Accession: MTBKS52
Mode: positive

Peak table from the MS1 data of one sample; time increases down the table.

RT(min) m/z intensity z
13.94 245.879 1.6e1 -
13.94 125.968 1.2e1 -
13.95 101.507 1.2e1 -
13.95 138.977 1.1e1 -
13.98 243.887 4.8e1 -
13.98 101.972 6.1e0 -
13.99 570.448 1.4e1 -
13.99 112.970 1.0e1 -
13.99 167.988 7.1e0 -
14.00 140.994 4.3e1 -
14.00 223.989 3.0e1 -
14.00 113.016 4.2e1 -
14.00 140.998 3.6e1 -
14.00 115.966 3.1e1 -
14.00 285.925 6.1e0 -
14.01 599.402 3.3e1 -
14.01 178.994 1.2e1 -
14.02 633.413 2.6e1 1
14.02 839.572 1.1e1 -
14.02 124.953 9.1e0 -
14.03 101.510 9.8e0 -
14.03 534.493 6.1e0 -
14.05 244.884 8.1e0 -
14.05 145.954 2.5e1 -
14.05 284.914 2.0e1 -
14.05 658.502 1.1e1 -
14.07 115.969 2.7e1 -
14.07 101.068 1.6e1 -
14.08 113.965 2.1e1 -
14.09 487.344 1.5e1 -
14.09 531.394 1.2e1 -
14.09 102.128 9.1e0 -
14.10 241.888 2.2e1 -
14.10 100.014 1.8e1 -
14.10 401.288 9.1e0 -
14.11 178.992 1.0e1 -
14.11 138.974 9.1e0 -
14.11 422.393 1.1e1 -
14.12 110.020 3.4e1 -
14.12 154.992 1.2e1 -
14.12 464.418 6.8e0 -
14.12 552.526 6.1e0 -
14.13 243.886 4.6e1 -
14.13 141.957 2.6e1 -
14.13 165.987 1.4e1 -
14.13 751.515 1.3e1 -
14.14 408.365 1.3e1 -
14.16 424.359 7.1e0 -
14.16 399.311 1.7e1 -
14.17 352.321 1.9e1 -
14.17 113.964 1.8e1 -
14.17 377.322 1.2e1 -
14.17 100.957 6.1e0 -
14.19 313.903 1.1e1 -
14.20 335.154 5.2e1 -
14.20 243.886 4.6e1 -
14.20 100.012 2.0e1 -
14.21 241.890 2.3e1 -
14.21 114.019 1.2e1 -
14.22 144.986 1.5e1 -
14.23 223.990 2.9e1 -
14.23 245.882 2.0e1 -
14.23 869.291 1.6e1 -
14.24 182.970 4.2e1 -
14.24 498.304 3.6e1 -
14.24 765.389 2.7e1 -
14.24 806.384 2.6e1 -
14.24 741.392 1.9e1 -
14.25 693.447 4.2e1 -
14.25 729.493 4.0e1 1
14.25 182.190 1.4e1 -
14.26 551.412 1.6e1 -
14.26 570.452 1.1e1 -
14.26 538.530 1.0e1 -
14.26 831.246 9.1e0 -
14.27 138.987 1.1e1 -
14.27 158.965 2.0e1 -
14.27 847.303 8.1e0 -
14.28 101.506 1.4e1 -
14.28 156.988 1.2e1 -
14.28 476.428 7.1e0 -
14.29 165.989 2.1e1 -
14.29 749.422 1.4e1 -
14.30 750.427 1.4e1 -
14.30 282.908 1.1e1 -
14.31 433.243 4.9e1 -
14.31 729.482 3.7e1 -
14.31 815.383 3.2e1 -
14.31 223.984 2.5e1 -
14.31 756.523 2.0e1 -
14.31 814.390 1.9e1 -
14.32 649.389 2.5e1 -
14.32 254.088 1.8e1 -
14.32 352.316 1.5e1 -
14.32 632.410 1.3e1 -
14.32 574.389 3.7e1 -
14.32 631.397 2.2e1 -
14.32 144.983 1.6e1 -
14.32 409.268 1.5e1 -
14.32 662.408 1.2e1 -
14.33 167.110 2.8e1 -
14.33 145.957 2.6e1 -
14.33 273.182 1.7e1 -
14.33 185.990 1.0e1 -
14.34 156.993 1.4e1 -
14.37 568.572 1.0e1 -
14.37 114.018 1.0e1 -
14.37 125.966 1.0e1 -
14.38 241.888 2.7e1 -
14.38 447.264 1.6e1 -
14.38 450.310 6.1e0 -
14.39 141.960 3.2e1 -
14.39 244.887 1.2e1 -
14.39 100.958 7.2e0 -
14.40 186.980 3.6e1 -
14.41 223.990 2.7e1 -
14.41 101.006 1.2e1 -
14.42 141.984 4.3e1 -
14.42 633.421 1.4e1 -
14.43 468.448 1.1e1 -
14.43 101.068 1.9e1 -
14.43 137.966 1.2e1 -
14.43 424.378 9.4e0 -
14.43 149.019 6.1e0 -
14.44 142.992 2.0e1 -
14.44 140.468 6.1e0 -
14.44 532.499 6.1e0 -
14.45 284.911 3.1e1 -
14.45 125.975 1.1e1 -
14.45 634.623 1.0e1 -
14.45 494.471 7.1e0 -
14.46 113.965 2.3e1 -
14.46 165.992 2.2e1 -
14.46 114.015 1.1e1 -
14.46 159.970 8.1e0 -
14.48 526.533 8.4e0 -
14.49 245.877 2.6e1 -
14.49 241.882 2.4e1 -
14.49 658.493 6.1e0 -
14.49 594.586 1.4e1 -
14.49 620.597 1.2e1 -
14.50 145.955 2.6e1 -
14.50 541.180 2.1e1 -
14.50 101.510 1.3e1 -
14.51 241.886 3.4e1 -
14.51 113.968 1.9e1 -
14.52 367.198 2.1e1 -
14.52 369.176 1.4e1 -
14.52 295.894 9.1e0 -
14.52 167.985 7.1e0 -
14.53 117.963 1.3e1 -
14.53 291.609 9.1e0 -
14.53 604.569 7.1e0 -
14.54 578.565 1.2e1 -
14.54 357.274 7.1e0 -
14.54 270.600 1.9e1 -
14.54 156.990 1.0e1 -
14.54 101.009 7.0e0 -
14.55 140.997 4.9e1 -
14.55 639.111 1.7e1 -
14.55 399.302 9.1e0 -
14.55 484.284 8.1e0 -
14.56 186.980 3.8e1 -
14.56 685.124 1.2e1 -
14.57 600.436 1.3e1 -
14.57 641.118 9.1e0 -
14.58 338.346 1.3e1 -
14.58 751.507 6.1e0 -
14.59 537.186 2.2e1 -
14.59 165.987 2.1e1 -
14.59 576.540 1.1e1 -
14.59 494.800 6.1e0 -
14.60 965.536 1.6e1 -
14.60 552.540 1.3e1 -
14.60 291.600 1.2e1 -
14.61 452.388 1.1e1 -
14.62 271.094 3.8e1 -
14.62 138.980 9.1e0 -
14.63 145.960 2.7e1 -
14.63 101.008 1.0e1 -
14.63 470.460 8.1e0 -
14.63 244.881 7.1e0 -
14.64 113.967 2.2e1 -
14.64 424.360 8.1e0 -
14.65 269.095 1.6e1 -
14.65 338.344 1.3e1 -
14.65 271.591 1.1e1 -
14.65 109.521 7.1e0 -
14.66 141.984 5.2e1 -
14.67 290.611 1.6e1 -
14.67 146.985 1.1e1 -
14.68 524.538 1.1e1 -
14.68 622.622 1.0e1 -
14.68 182.192 9.1e0 -
14.68 518.462 8.1e0 -
14.69 538.514 1.1e1 -
14.70 654.331 4.2e1 -
14.70 354.929 7.1e0 -
14.71 158.962 2.2e1 -
14.71 286.902 1.1e1 -
14.71 582.595 9.1e0 -
14.71 282.916 8.1e0 -
14.71 600.416 2.0e1 -
14.71 616.406 1.8e1 -
14.71 546.486 1.1e1 -
14.71 114.014 1.0e1 -
14.71 555.565 9.6e0 -
14.72 186.976 4.3e1 -
14.72 537.193 1.7e1 -
14.72 578.557 1.5e1 -
14.72 566.564 1.3e1 -
14.72 102.131 6.1e0 -
14.73 313.902 1.6e1 -
14.73 178.992 1.0e1 -
14.73 442.432 8.6e0 -
14.73 497.307 8.1e0 -
14.74 140.996 4.9e1 -
14.74 452.403 1.4e1 -
14.74 117.961 1.3e1 -
14.74 102.125 9.1e0 -
14.74 565.552 7.4e0 -
14.75 182.965 5.4e1 -
14.75 165.994 1.7e1 -
14.75 540.538 1.5e1 -
14.75 562.524 1.5e1 -
14.75 138.972 1.3e1 -
14.75 454.443 1.0e1 -
14.76 552.546 1.4e1 -
14.76 182.189 9.1e0 -
14.76 534.503 1.6e1 -
14.76 522.509 1.5e1 -
14.76 530.441 1.3e1 -
14.77 113.515 1.4e1 -
14.77 752.513 6.1e0 -
14.78 540.544 1.5e1 -
14.78 469.449 1.1e1 -
14.78 624.631 1.0e1 -
14.79 284.913 2.5e1 -
14.79 385.269 1.3e1 -
14.79 336.305 6.1e0 -
14.81 715.168 9.1e0 -
14.81 576.561 8.5e0 -
14.82 504.445 1.3e1 -
14.82 566.560 2.4e1 -
14.82 592.573 1.7e1 -
14.82 590.556 1.5e1 -
14.82 467.270 1.2e1 -
14.82 440.350 1.0e1 -
14.82 648.649 9.4e0 -
14.82 1098.893 7.1e0 -
14.83 145.956 2.9e1 -
14.83 101.070 2.6e1 -
14.83 506.463 2.0e1 -
14.83 574.539 1.2e1 -
14.83 113.520 7.1e0 -
14.84 527.413 1.6e1 -
14.84 600.396 7.1e0 -
14.85 874.517 1.9e1 -
14.85 522.499 1.9e1 -
14.85 101.012 1.7e1 -
14.85 630.580 1.5e1 -
14.86 286.905 1.9e1 -
14.86 117.959 1.5e1 -
14.86 524.526 1.3e1 -
14.86 422.379 9.1e0 -
14.87 851.530 1.0e1 -
14.87 448.268 8.1e0 -
14.87 662.640 6.8e0 -
14.87 606.609 2.1e1 -
14.87 518.464 1.5e1 -
14.87 480.445 1.4e1 -
14.87 658.601 9.1e0 -
14.88 138.976 1.9e1 -
14.88 380.335 1.1e1 -
14.89 165.989 2.7e1 -
14.89 624.622 1.1e1 -
14.90 648.645 1.5e1 -
14.90 137.969 1.4e1 -
14.90 354.936 1.1e1 -
14.90 131.536 6.9e0 -
14.90 928.230 6.1e0 -
14.91 165.992 3.4e1 -
14.91 114.018 1.5e1 -
14.91 596.615 1.1e1 -
14.92 145.959 4.1e1 -
14.92 534.511 1.9e1 -
14.92 467.261 1.9e1 -
14.92 169.985 8.1e0 -
14.93 494.815 1.5e1 -
14.93 410.363 9.1e0 -
14.93 478.436 1.0e1 -
14.93 247.882 1.0e1 -
14.93 112.967 9.3e0 -
14.94 715.171 1.2e1 -
14.94 422.385 9.1e0 -
14.95 284.912 4.1e1 -
14.95 282.910 1.6e1 -
14.95 568.582 1.5e1 -
14.95 624.641 1.5e1 -
14.96 536.519 2.1e1 -
14.96 161.974 7.1e0 -
14.97 552.537 2.0e1 -
14.97 496.466 1.8e1 -
14.97 618.593 1.8e1 -
14.97 447.238 1.6e1 -
14.97 525.514 1.5e1 -
14.97 610.621 1.5e1 -
14.97 207.019 1.2e1 -
14.98 241.885 4.2e1 -
14.98 246.865 8.1e0 -
14.98 114.014 2.5e1 -
14.98 482.469 1.7e1 -
14.98 354.934 9.8e0 -
14.99 314.278 2.1e1 -
14.99 637.646 9.4e0 -
15.00 508.493 2.5e1 -
15.00 163.991 1.4e1 -
15.00 547.501 9.1e0 -
15.00 274.867 7.1e0 -
15.01 178.992 1.4e1 -
15.01 128.950 7.6e0 -
15.02 142.993 3.7e1 -
15.02 520.484 2.2e1 -
15.02 146.981 2.2e1 -
15.02 539.196 2.1e1 -
15.02 548.521 2.0e1 -
15.02 454.429 1.6e1 -
15.02 302.896 1.1e1 -
15.03 522.500 3.0e1 -
15.03 590.554 2.3e1 -
15.03 566.569 2.1e1 -
15.03 532.483 1.6e1 -
15.03 572.504 1.5e1 -
15.04 223.988 5.2e1 -
15.04 550.543 2.5e1 -
15.04 338.167 2.4e1 -
15.04 137.966 1.9e1 -
15.04 507.272 3.9e1 -
15.04 580.573 2.0e1 -
15.04 113.517 1.6e1 -
15.04 447.258 1.4e1 -
15.05 650.650 1.4e1 -
15.05 465.250 1.3e1 -
15.05 558.488 1.0e1 -
15.05 539.539 1.0e1 -
15.05 159.969 9.1e0 -
15.06 336.325 2.5e1 -
15.06 182.190 1.9e1 -
15.06 648.620 1.4e1 -
15.06 660.631 1.2e1 -
15.06 178.987 1.1e1 -
15.07 144.981 4.4e1 -
15.07 453.781 3.0e1 -
15.07 156.988 2.6e1 -
15.08 165.992 5.1e1 -
15.08 284.913 3.7e1 -
15.08 103.959 2.3e1 -
15.08 114.517 6.1e0 -
15.09 245.882 4.5e1 -
15.09 158.968 2.6e1 -
15.09 508.489 2.4e1 -
15.09 634.627 2.2e1 -
15.09 599.410 1.6e1 -
15.09 507.474 1.2e1 -
15.09 567.579 1.1e1 -
15.09 511.504 1.0e1 -
15.09 102.011 9.1e0 -
15.09 550.522 3.2e1 -
15.09 592.574 2.4e1 -
15.09 102.512 1.3e1 -
15.09 464.427 1.0e1 -
15.09 580.215 7.1e0 -
15.10 241.886 4.2e1 -
15.10 606.594 2.3e1 -
15.10 521.486 1.8e1 -
15.11 735.470 4.3e1 1
15.11 713.492 2.4e1 -
15.11 620.597 1.7e1 -
15.11 112.974 1.2e1 -
15.11 111.783 7.1e0 -
15.11 102.092 7.1e0 -
15.12 552.543 3.2e1 -
15.12 313.905 2.6e1 -
15.12 546.512 2.0e1 -
15.12 688.655 1.3e1 -
15.12 927.210 1.3e1 -
15.12 647.630 1.1e1 -
15.13 562.527 2.7e1 -
15.13 566.567 2.6e1 -
15.13 258.897 1.7e1 -
15.13 149.021 1.0e1 -
15.14 618.587 2.6e1 -
15.14 308.291 2.4e1 -
15.14 635.643 1.4e1 -
15.14 287.905 8.9e0 -
15.15 506.472 2.0e1 -
15.15 536.519 3.6e1 -
15.15 620.608 2.5e1 -
15.16 142.989 4.0e1 -
15.16 101.010 3.7e1 -
